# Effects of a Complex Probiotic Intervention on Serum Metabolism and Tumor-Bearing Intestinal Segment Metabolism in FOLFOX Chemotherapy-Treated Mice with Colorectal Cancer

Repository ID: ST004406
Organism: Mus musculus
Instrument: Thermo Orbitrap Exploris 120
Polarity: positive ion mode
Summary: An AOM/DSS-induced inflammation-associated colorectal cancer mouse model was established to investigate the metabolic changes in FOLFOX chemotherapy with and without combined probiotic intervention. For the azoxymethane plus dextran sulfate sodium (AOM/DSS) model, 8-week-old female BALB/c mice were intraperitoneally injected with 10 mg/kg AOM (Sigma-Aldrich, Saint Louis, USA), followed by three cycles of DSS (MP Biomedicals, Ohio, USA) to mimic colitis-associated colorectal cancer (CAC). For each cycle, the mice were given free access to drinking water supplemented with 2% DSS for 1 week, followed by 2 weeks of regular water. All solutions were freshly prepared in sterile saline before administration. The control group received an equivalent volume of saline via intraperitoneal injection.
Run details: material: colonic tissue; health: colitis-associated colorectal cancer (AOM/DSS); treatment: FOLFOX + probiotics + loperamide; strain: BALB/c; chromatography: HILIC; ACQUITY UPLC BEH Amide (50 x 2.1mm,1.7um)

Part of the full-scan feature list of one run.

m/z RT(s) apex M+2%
300.217 119 2.7e5 -
490.327 119 2.0e5 -
402.321 120 1.2e6 -
358.259 120 8.3e5 -
233.092 120 2.0e5 -
680.425 120 1.9e5 -
407.995 120 1.9e5 -
315.134 120 1.8e5 -
376.047 120 4.9e5 -
289.150 120 4.0e5 -
199.107 120 2.7e5 -
411.057 120 2.4e5 -
454.329 121 6.9e5 -
462.296 121 6.8e5 -
392.021 121 6.3e5 -
110.071 121 5.0e5 -
410.290 121 3.4e5 -
402.206 121 3.1e5 -
329.026 121 2.2e5 -
127.098 122 8.3e5 -
198.062 122 2.0e6 -
184.144 122 3.4e5 -
308.139 122 3.1e5 -
245.128 122 2.8e5 -
214.118 122 1.9e5 -
292.057 122 1.8e5 -
286.201 123 8.5e5 -
172.083 123 5.2e5 -
332.218 123 3.9e5 -
167.081 123 2.5e5 -
526.189 123 2.2e5 -
280.090 123 1.9e5 -
350.150 123 1.9e5 -
258.108 124 9.6e5 -
374.290 124 5.1e5 -
302.207 124 3.3e5 -
100.112 124 2.4e5 -
540.366 124 6.9e5 -
382.259 124 4.3e5 -
541.339 124 2.5e5 -
235.066 124 1.9e5 -
344.243 125 1.0e6 -
406.172 125 9.8e5 -
609.364 125 6.7e5 -
383.327 125 4.6e5 -
510.306 125 2.4e5 -
515.261 125 2.0e5 -
224.113 125 1.9e5 -
242.124 125 1.8e5 -
345.135 125 1.7e5 -
288.192 126 2.3e6 -
274.201 126 1.8e6 -
273.048 126 1.6e6 -
257.074 126 1.1e6 -
160.133 126 8.8e5 -
480.332 126 3.8e5 -
310.174 126 3.6e5 -
326.148 126 3.2e5 -
372.274 126 2.4e5 -
103.050 126 1.8e5 -
284.185 126 1.7e5 -
449.128 126 2.4e6 -
426.321 126 2.3e6 -
281.149 126 1.6e6 -
393.225 126 1.4e6 -
335.222 126 6.4e5 -
409.199 126 6.2e5 -
332.070 126 5.0e5 -
317.211 126 4.6e5 -
532.228 126 3.4e5 -
88.087 126 3.4e5 -
426.285 126 3.2e5 -
126.102 126 3.0e5 -
249.087 126 2.4e5 -
834.605 126 2.4e5 -
123.055 126 2.2e5 -
516.255 126 2.2e5 -
355.263 126 2.2e5 -
100.039 126 2.2e5 -
677.376 126 2.1e5 -
699.358 126 1.7e5 -
136.062 127 2.7e6 -
127.098 127 1.4e6 -
107.049 127 8.5e5 -
331.015 127 8.1e5 -
152.057 127 8.0e5 -
315.041 127 7.1e5 -
512.335 127 5.9e5 -
129.066 127 5.9e5 -
506.149 127 4.4e5 -
298.114 127 4.0e5 -
370.259 127 3.0e5 -
81.045 127 3.0e5 -
342.238 127 2.9e5 -
146.092 127 2.6e5 -
163.072 127 2.5e5 -
162.055 127 2.4e5 -
166.073 127 2.4e5 -
373.274 127 2.3e5 -
267.134 128 2.5e6 -
216.113 128 2.0e6 -
306.091 128 1.2e6 -
199.086 128 8.7e5 -
379.107 128 2.5e5 -
135.092 128 2.4e5 -
83.060 128 2.4e6 -
163.050 128 1.1e6 -
70.029 128 9.8e5 -
87.055 128 5.3e5 -
97.040 128 4.9e5 -
113.046 128 4.3e5 -
88.050 128 3.8e5 -
149.071 128 3.2e5 -
131.081 128 3.1e5 -
118.122 128 2.4e5 -
150.055 128 1.9e5 -
375.112 128 1.8e5 -
107.967 129 6.8e5 -
148.039 129 4.7e5 -
123.941 129 4.7e5 -
379.296 129 4.2e5 -
139.915 129 3.8e5 -
208.918 129 1.7e5 -
345.144 130 5.9e5 -
115.086 130 1.8e5 -
330.227 130 7.7e5 -
152.070 130 6.9e5 -
272.185 130 6.5e5 -
316.212 130 3.8e5 -
290.059 130 3.7e5 -
464.139 130 3.5e5 -
460.363 130 3.5e5 -
88.076 130 2.8e5 -
263.096 130 2.6e5 -
650.395 130 2.0e5 -
233.149 131 2.7e6 -
277.154 131 1.0e6 -
237.123 131 9.4e5 -
159.132 131 7.3e5 -
447.112 131 6.4e5 -
534.155 131 5.6e5 -
458.348 131 5.4e5 -
716.435 131 3.2e5 -
452.005 131 3.1e5 -
125.082 131 2.6e5 -
329.182 131 2.0e5 -
525.134 132 2.7e6 -
512.174 132 2.2e6 14
357.152 132 1.1e6 -
367.026 132 1.0e6 -
326.083 132 7.3e5 -
531.185 132 6.7e5 -
400.269 132 6.7e5 -
456.332 132 6.3e5 -
120.080 132 5.7e5 -
342.061 132 5.4e5 -
141.138 132 4.7e5 -
591.153 132 4.7e5 -
245.090 132 4.5e5 -
610.113 132 4.5e5 -
113.048 132 4.0e5 -
594.139 132 3.9e5 -
348.066 132 3.6e5 -
302.146 132 3.3e5 -
383.001 132 3.0e5 -
188.082 132 2.9e5 -
672.408 132 2.6e5 -
694.422 132 2.4e5 -
288.099 132 2.3e5 -
588.120 132 2.2e5 -
633.199 132 2.2e5 -
179.118 132 2.1e5 -
572.144 132 2.0e5 -
418.133 132 2.0e5 -
361.118 132 1.9e5 -
550.128 132 1.8e5 -
402.285 133 2.4e6 -
351.052 133 8.2e5 -
448.150 133 2.9e5 -
180.102 133 2.4e5 -
345.035 133 2.3e5 -
760.463 133 2.1e5 -
738.448 133 1.9e5 -
484.180 133 1.8e5 -
279.043 133 1.7e5 -
205.097 133 7.4e5 -
255.079 133 3.5e5 -
144.065 133 2.8e5 -
136.075 133 2.1e5 -
467.978 133 2.0e5 -
194.037 134 5.5e5 -
173.139 134 3.3e5 -
101.107 134 3.1e5 -
295.115 134 2.4e5 -
314.057 134 1.7e5 -
160.133 135 2.2e6 -
102.066 135 1.9e6 -
248.103 135 1.0e6 -
258.170 135 9.1e5 -
346.259 135 6.8e5 -
222.087 135 5.4e5 -
344.243 135 4.7e5 -
205.982 135 3.0e5 -
221.095 135 4.6e5 -
328.212 135 2.7e5 -
428.301 135 2.6e5 -
280.075 135 2.0e5 -
334.085 135 1.9e5 -
296.070 135 1.9e5 -
128.107 135 1.8e5 -
168.065 135 1.7e5 -
140.118 136 6.9e5 -
87.092 136 4.1e5 -
330.228 136 4.0e5 -
164.082 136 2.1e5 -
123.092 136 1.7e5 -
165.066 137 9.2e5 -
122.081 137 7.7e5 -
113.046 137 3.4e5 -
187.048 137 3.2e5 -
103.061 137 3.1e5 -
388.269 137 2.5e5 -
396.177 137 2.0e5 -
85.065 137 1.8e5 -
126.066 137 6.1e5 -
402.285 137 4.7e5 -
170.129 137 3.2e5 -
280.103 137 3.0e5 -
117.066 137 1.8e5 -
130.097 138 2.6e6 -
258.108 138 2.4e6 -
204.087 138 1.6e6 -
318.227 138 1.1e6 -
251.106 138 8.8e5 -
222.097 138 8.3e5 -
70.065 138 7.4e5 -
246.124 138 5.5e5 -
112.087 138 3.9e5 -
420.188 138 3.8e5 -
336.203 138 3.5e5 -
478.197 138 2.9e5 -
360.167 138 2.0e5 -
449.206 138 1.8e5 -
102.091 139 2.1e6 -
260.053 139 2.0e6 7
398.192 139 1.1e6 -
328.223 139 4.6e5 -
445.183 139 3.9e5 -
139.098 139 3.8e5 -
323.040 139 2.8e5 -
302.084 139 2.5e5 -
332.243 139 1.1e6 -
570.283 139 4.0e5 -
304.087 139 3.6e5 -
320.065 139 3.0e5 -
233.149 140 2.4e6 -
253.118 140 1.6e6 -
176.082 140 1.3e6 -
546.282 140 5.9e5 -
211.039 140 4.2e5 -
176.029 140 4.0e5 -
329.057 140 3.2e5 -
307.061 140 2.6e5 -
345.031 140 2.5e5 -
192.003 140 2.2e5 -
318.059 140 1.8e5 -
195.062 140 1.7e5 -
159.055 141 1.6e6 -
268.152 141 1.1e6 -
364.129 141 8.2e5 -
524.298 141 7.2e5 -
187.096 141 6.7e5 -
298.097 141 4.0e5 -
284.126 141 4.0e5 -
85.030 141 3.4e5 -
362.161 141 2.2e5 -
360.145 141 1.7e5 -
206.077 141 1.7e5 -
238.093 141 2.5e6 -
217.166 141 1.8e6 -
638.330 141 1.3e6 -
621.303 141 1.2e6 -
260.075 141 1.1e6 -
326.146 141 1.0e6 -
643.286 141 8.3e5 -
361.273 141 7.6e5 -
276.049 141 7.5e5 -
350.150 141 5.1e5 -
603.292 141 4.9e5 -
85.028 141 4.2e5 -
308.196 141 4.2e5 -
659.258 141 4.0e5 -
374.253 141 3.4e5 -
401.287 141 2.8e5 -
295.086 141 2.7e5 -
277.064 141 2.1e5 -
75.055 141 1.7e5 -
318.227 142 2.5e6 -
224.113 142 5.8e5 -
402.285 142 4.7e5 -
263.175 142 3.7e5 -
522.283 142 2.6e5 -
204.123 142 2.5e5 -
262.119 142 2.4e5 -
206.102 142 1.9e5 -
141.113 143 7.1e5 -
295.074 143 6.6e5 -
144.138 143 6.2e5 -
155.118 143 2.8e5 -
246.134 143 2.6e5 -
292.129 143 2.3e5 -
160.097 143 2.2e5 -
129.138 143 2.1e5 -
261.144 143 2.1e5 -
191.095 143 2.5e6 -
192.113 143 2.4e6 -
155.060 143 1.1e6 -
174.068 143 7.9e5 -
97.076 143 7.0e5 -
156.068 143 5.5e5 -
151.086 143 5.1e5 -
172.087 143 4.9e5 -
345.134 143 4.1e5 -
514.337 143 3.8e5 -
227.070 143 3.4e5 -
158.154 143 2.6e5 -
302.150 143 2.6e5 -
212.079 143 2.2e5 -
351.184 143 2.0e5 -
131.061 143 1.9e5 -
548.296 144 1.2e6 -
570.279 144 3.7e5 -
170.129 144 3.1e5 -
111.091 144 2.4e5 -
586.251 144 2.4e5 -
141.102 144 1.8e5 -
84.081 145 2.1e6 -
130.097 145 1.6e6 -
88.087 145 1.4e6 -
99.055 145 7.3e5 -
564.270 145 6.1e5 -
128.082 145 5.9e5 -
274.165 145 5.6e5 -
251.106 145 3.5e5 -
217.108 145 3.0e5 -
189.179 145 1.8e5 -
200.082 145 1.7e5 -
168.025 145 6.2e5 -
104.992 145 3.9e5 -
224.089 145 2.2e5 -
100.076 146 4.5e5 -
130.122 146 3.5e5 -
130.050 146 3.0e5 -
445.096 146 2.4e5 -
142.086 146 1.9e5 -
98.071 146 1.7e5 -
601.335 147 2.4e6 -
256.140 147 2.3e6 -
623.317 147 1.4e6 -
563.336 147 9.9e5 -
300.180 147 5.6e5 -
118.122 147 4.1e5 -
498.283 147 3.0e5 -
493.281 147 2.7e5 -
223.094 147 2.4e5 -
113.107 147 2.1e5 -
116.107 147 2.1e5 -
442.270 147 2.2e6 -
227.086 147 2.1e6 -
219.080 147 1.5e6 -
243.060 147 1.3e6 -
90.091 147 1.2e6 -
232.108 147 1.1e6 -
248.103 147 1.0e6 -
220.108 147 4.8e5 -
256.097 147 4.3e5 -
156.149 147 3.0e5 -
160.042 147 2.7e5 -
337.147 147 2.3e5 -
273.033 147 1.8e5 -
244.154 148 2.7e6 -
369.112 148 1.9e6 -
103.054 148 1.8e6 -
188.176 148 1.6e6 -
72.081 148 1.5e6 -
248.077 148 1.3e6 -
210.050 148 1.3e6 -
149.060 148 1.1e6 -
518.213 148 1.0e6 -
260.053 148 9.0e5 -
283.129 148 7.8e5 -
245.059 148 7.8e5 -
391.093 148 7.4e5 -
264.054 148 7.4e5 -
226.024 148 7.0e5 -
131.049 148 7.0e5 -
167.084 148 6.7e5 -
371.124 148 6.4e5 -
270.058 148 5.6e5 -
202.097 148 4.7e5 -
